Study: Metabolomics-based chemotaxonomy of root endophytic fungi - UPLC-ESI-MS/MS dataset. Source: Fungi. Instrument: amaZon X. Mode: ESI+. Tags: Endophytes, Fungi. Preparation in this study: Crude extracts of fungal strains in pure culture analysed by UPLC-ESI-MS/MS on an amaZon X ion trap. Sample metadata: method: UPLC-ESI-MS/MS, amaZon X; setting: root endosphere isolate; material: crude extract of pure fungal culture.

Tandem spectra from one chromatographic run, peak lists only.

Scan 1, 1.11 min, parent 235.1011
217.0631 100
207.0742 72
191.0913 66
189.0650 58
219.9622 29
193.0277 28
163.1030 22
159.1434 21
221.0199 18
173.0483 16

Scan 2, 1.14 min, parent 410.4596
283.1552 100
190.0569 78
162.0875 35
288.9866 29
284.1327 28
163.1135 9
290.0352 8
191.0149 7
134.0730 6
336.1064 5

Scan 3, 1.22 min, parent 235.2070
191.0502 100
217.0639 96
189.1065 96
207.0291 61
220.0093 60
193.0514 57
165.0882 55
173.0946 40
159.0970 26
190.0331 24

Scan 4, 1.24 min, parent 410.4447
283.1212 100
190.0574 68
162.0883 34
284.1487 32
289.0718 30
134.0882 12
191.0670 10
288.3000 8
269.1531 7
336.1096 6

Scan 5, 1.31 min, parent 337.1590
205.0863 100
267.0581 76
189.0132 76
249.0117 36
143.0588 25
231.0433 21
206.1149 14
190.0127 8
221.1588 8
268.0622 7

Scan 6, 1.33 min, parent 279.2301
219.0023 100
180.0518 28
245.1522 24
219.9595 22
165.1419 17
263.1354 13
260.0350 13
192.9915 12
154.0529 12
250.1271 11

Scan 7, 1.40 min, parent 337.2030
205.0723 100
267.0715 77
189.0127 76
249.0607 42
231.0582 30
143.0585 27
206.1005 22
221.0905 15
268.0715 15
190.0017 9

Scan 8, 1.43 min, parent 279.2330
219.0417 100
263.2989 34
201.0142 27
261.1940 22
261.9983 17
137.1248 17
180.1670 17
182.2345 11
260.8192 11
163.1786 10

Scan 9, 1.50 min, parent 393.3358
268.1331 100
269.1228 44
267.1879 27
335.2679 22
375.1651 20
371.9680 19
211.1001 14
377.2287 14
251.1698 13
370.0495 12

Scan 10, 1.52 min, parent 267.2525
189.0229 100
205.0881 91
248.9946 53
142.9931 38
139.0233 32
248.0176 17
205.9823 10
221.0489 10
250.1100 8
144.0845 7

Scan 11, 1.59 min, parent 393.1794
268.1383 100
269.1277 35
376.0880 12
267.1306 11
335.0996 11
225.1577 10
375.2102 8
372.4472 8
352.0895 7
199.0880 7

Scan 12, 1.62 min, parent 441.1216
396.0240 100
397.0572 65
423.0381 51
342.0214 25
342.7764 19
398.0114 19
422.0633 19
383.1331 18
425.2597 17
381.9929 16

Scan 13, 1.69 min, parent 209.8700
191.0802 100
149.0744 19
181.1314 13
190.0325 13
110.8655 12
175.1466 11
146.9277 9
192.0259 6
193.0210 6
151.8971 6

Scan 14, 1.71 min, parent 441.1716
396.0723 100
397.0784 66
423.0774 58
422.1151 30
398.0547 28
341.9116 23
424.0546 17
342.3549 16
343.0086 16
382.0161 15

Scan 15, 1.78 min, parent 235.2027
217.0211 100
207.0454 71
189.0646 49
191.1496 48
193.0262 41
220.0812 36
159.0563 32
172.9948 21
163.1377 20
176.0858 19

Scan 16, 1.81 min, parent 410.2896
283.1376 100
190.0787 64
162.1015 40
289.0466 33
284.1801 25
391.1848 8
191.0746 8
163.1310 7
288.3260 6
396.9530 4

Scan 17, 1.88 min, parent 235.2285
191.0450 100
217.0706 87
207.0713 86
189.0867 81
220.0193 54
193.0327 43
165.0732 31
189.9635 30
163.1613 30
175.9964 27

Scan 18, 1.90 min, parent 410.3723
283.1595 100
190.0632 62
162.0568 29
284.1611 20
289.0622 19
134.1272 9
288.6827 6
391.1536 5
163.0876 5
191.0762 4

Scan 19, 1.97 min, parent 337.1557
205.0927 100
267.0442 93
188.9937 79
143.0161 30
231.0815 26
249.0309 22
268.0753 18
221.0616 17
190.0454 11
206.0562 11

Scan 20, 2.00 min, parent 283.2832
133.0748 100
177.0962 39
265.1537 30
195.1192 24
239.0487 18
247.2047 17
134.1061 10
151.0828 6
191.1409 6
221.0768 6

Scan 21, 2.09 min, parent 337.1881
205.0829 100
267.0453 95
189.0265 72
248.9943 28
231.0300 23
143.0565 22
221.0925 19
206.0799 17
267.9992 9
319.1541 5

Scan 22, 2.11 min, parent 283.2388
133.0916 100
177.0526 71
265.1572 45
247.2185 36
134.0548 15
239.1774 15
195.0343 15
135.1327 12
221.0857 10
264.2116 8

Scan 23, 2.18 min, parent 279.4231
218.9608 100
260.9975 69
260.0170 63
201.0052 47
219.1084 45
236.0879 37
263.1929 35
219.9881 32
179.9866 29
138.9905 23

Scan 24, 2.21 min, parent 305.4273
280.7994 100
286.9994 47
198.9905 22
122.0165 18
157.0873 16
286.0277 16
226.0531 15
221.9593 14
190.9906 14
273.8692 14

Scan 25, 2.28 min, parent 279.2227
219.0335 100
201.0110 48
245.1306 30
204.9720 30
220.2068 20
263.2168 16
233.0532 12
275.8032 12
261.1501 11
231.0219 10

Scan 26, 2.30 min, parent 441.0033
395.9994 100
397.0417 94
422.0916 50
423.0945 38
341.9662 28
382.0351 23
343.2299 20
399.1861 18
425.3444 18
408.0290 16

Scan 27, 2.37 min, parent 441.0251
396.0081 100
397.0716 53
423.0952 45
425.1923 29
341.9576 26
383.0287 24
422.0721 23
382.0353 21
343.9971 17
280.0256 15

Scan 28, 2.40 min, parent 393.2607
268.1235 100
267.0978 35
269.1580 29
370.7399 19
375.1459 18
370.9533 18
370.0117 17
373.9808 14
372.3152 13
309.1758 13

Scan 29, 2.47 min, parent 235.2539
191.0568 100
217.0595 94
207.0738 86
193.0299 55
190.0172 48
189.0244 46
219.9991 41
159.1095 41
163.0993 29
208.1438 21

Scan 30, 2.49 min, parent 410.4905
283.1312 100
190.0460 70
284.1372 25
162.1027 23
289.0560 23
134.1170 11
191.0214 8
290.0208 6
366.0690 5
336.1363 5

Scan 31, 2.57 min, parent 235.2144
217.0350 100
189.0958 69
207.0710 67
191.0785 63
193.0475 50
163.1309 30
220.0168 27
165.0966 22
189.9641 21
173.0628 19

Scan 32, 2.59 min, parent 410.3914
283.1297 100
190.0520 64
162.0642 35
284.1514 32
289.1443 23
191.0266 15
288.6972 14
285.0919 8
134.0927 8
365.1338 8

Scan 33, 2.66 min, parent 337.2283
205.0504 100
189.0536 83
267.0514 78
231.0496 29
249.0486 28
143.0398 23
206.0673 18
221.0472 11
268.0681 10
190.0146 7

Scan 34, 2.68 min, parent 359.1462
341.2945 100
342.0756 17
342.3005 11
299.0842 7
322.1324 7
340.0006 6
317.0532 5
337.0590 4
342.9471 4
202.0531 4

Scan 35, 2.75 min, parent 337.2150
205.0816 100
267.0505 97
189.0218 93
249.0294 35
143.0983 34
206.1040 28
231.0347 26
221.0884 16
268.1228 12
190.0062 11

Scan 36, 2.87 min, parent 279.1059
219.0288 100
245.2313 47
260.0181 39
180.1096 32
260.9732 29
220.0667 28
234.9801 25
276.8659 25
262.2134 24
221.0597 22

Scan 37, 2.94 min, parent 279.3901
218.9665 100
262.1833 69
200.9782 41
179.9129 40
263.1802 39
220.1004 37
260.0847 32
244.2217 32
248.0088 31
261.1082 28

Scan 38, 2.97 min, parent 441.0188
423.9426 100
396.0182 48
424.9977 34
423.0737 33
397.0351 29
422.0441 22
341.9455 16
405.9963 15
381.9763 12
383.0440 10

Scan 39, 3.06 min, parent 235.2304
191.0809 100
217.0614 66
189.9713 60
207.0370 60
165.0132 34
188.9729 34
220.1187 21
159.0380 20
192.9660 18
189.1336 15

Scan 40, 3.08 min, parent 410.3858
283.1494 100
190.0531 62
162.0519 35
288.9695 23
284.1649 19
191.0290 7
134.0787 7
391.0542 6
389.8798 6
382.0191 6

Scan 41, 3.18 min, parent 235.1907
191.0687 100
207.1021 67
189.9264 63
193.0166 58
217.0709 57
189.0736 28
173.0257 27
176.1028 21
220.1238 16
208.0241 16

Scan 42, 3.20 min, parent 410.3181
283.1384 100
190.0457 67
162.0791 32
289.0381 32
284.1735 16
365.1585 13
393.0874 10
134.0890 9
191.0703 9
391.0790 8

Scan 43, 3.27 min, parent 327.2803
133.1012 100
177.0531 26
283.0972 11
239.0455 9
221.1258 9
134.0964 5

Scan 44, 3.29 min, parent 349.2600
322.0581 100
320.0461 45
307.0974 38
345.0946 34
302.1792 34
331.1957 33
333.0077 32
324.8574 32
242.0786 31
330.0340 28

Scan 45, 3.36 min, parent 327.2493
133.1125 100
177.0744 24
308.0872 19
283.0980 15
303.6801 10
310.1871 10
195.1335 9
309.9979 8
162.9907 8
221.1406 7

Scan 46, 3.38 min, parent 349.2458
306.9675 100
281.0086 60
332.0304 57
322.0723 57
346.7334 55
331.1415 53
303.9707 42
302.2370 32
346.1890 30
327.8348 30

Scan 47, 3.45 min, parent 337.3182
205.0856 100
267.0273 82
189.0247 66
249.0380 34
143.0620 28
231.0356 27
221.0741 18
206.1012 13
268.0273 13
250.0205 8

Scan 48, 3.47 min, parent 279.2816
219.0239 100
262.1065 29
260.0688 22
263.0052 22
234.8996 20
201.0180 20
220.0414 17
232.9778 17
218.0934 16
245.1286 16

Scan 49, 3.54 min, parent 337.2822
205.0569 100
267.0326 79
189.0292 55
143.0678 36
231.0537 31
249.0262 25
319.0447 12
206.0900 12
221.0531 11
232.0080 8

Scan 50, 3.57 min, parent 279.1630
219.0707 100
259.9165 26
233.0762 22
183.1767 21
261.0198 14
220.0242 14
252.0047 13
231.9905 12
262.1720 12
235.8655 10

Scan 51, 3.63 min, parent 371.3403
133.0790 100
177.0670 66
283.1115 24
327.1044 21
221.0318 13
265.1595 7
131.1202 6
353.1077 6
309.1100 5
178.0957 5

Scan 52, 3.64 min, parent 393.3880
382.9772 100
268.1371 51
374.0522 51
371.6776 50
376.0308 50
377.1905 33
349.1230 31
335.1926 30
372.2266 30
378.2416 28

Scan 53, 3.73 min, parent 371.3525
133.0856 100
177.0761 77
307.1034 60
327.2026 58
235.9700 37
352.0066 32
283.1611 30
352.9664 24
353.1863 21
221.1446 15

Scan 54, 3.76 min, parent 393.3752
268.0933 100
375.1198 45
269.1134 42
376.1999 34
372.4009 32
374.1046 26
356.0432 26
371.4451 26
377.0637 23
335.2682 23

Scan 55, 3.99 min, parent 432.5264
415.1944 100
416.1842 22
403.0914 13
414.1869 5
417.2481 3

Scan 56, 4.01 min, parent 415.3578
133.1083 100
177.0747 84
399.1069 54
398.1173 50
397.0863 43
327.1661 42
372.1298 31
221.1157 29
380.0373 29
401.4260 25

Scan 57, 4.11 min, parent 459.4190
177.0683 100
133.0966 76
221.0593 40
353.1169 36
371.2364 32
265.0932 32
442.0864 26
441.1544 26
415.1885 24
397.2764 23

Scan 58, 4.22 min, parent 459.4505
177.0757 100
235.9813 92
133.0852 89
441.1277 87
442.1060 68
415.2056 59
440.1097 57
443.1569 56
327.0726 51
283.1580 37

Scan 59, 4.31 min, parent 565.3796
547.2279 100
548.1604 44
546.0827 41
549.1442 20
521.1315 12
504.0461 10
530.0653 9
517.9745 8
520.8713 7
432.0500 7

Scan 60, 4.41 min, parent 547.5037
503.1917 100
312.1201 82
459.1888 65
309.0108 46
530.2190 36
529.2109 33
177.0368 33
415.2610 29
528.1713 25
283.1122 25
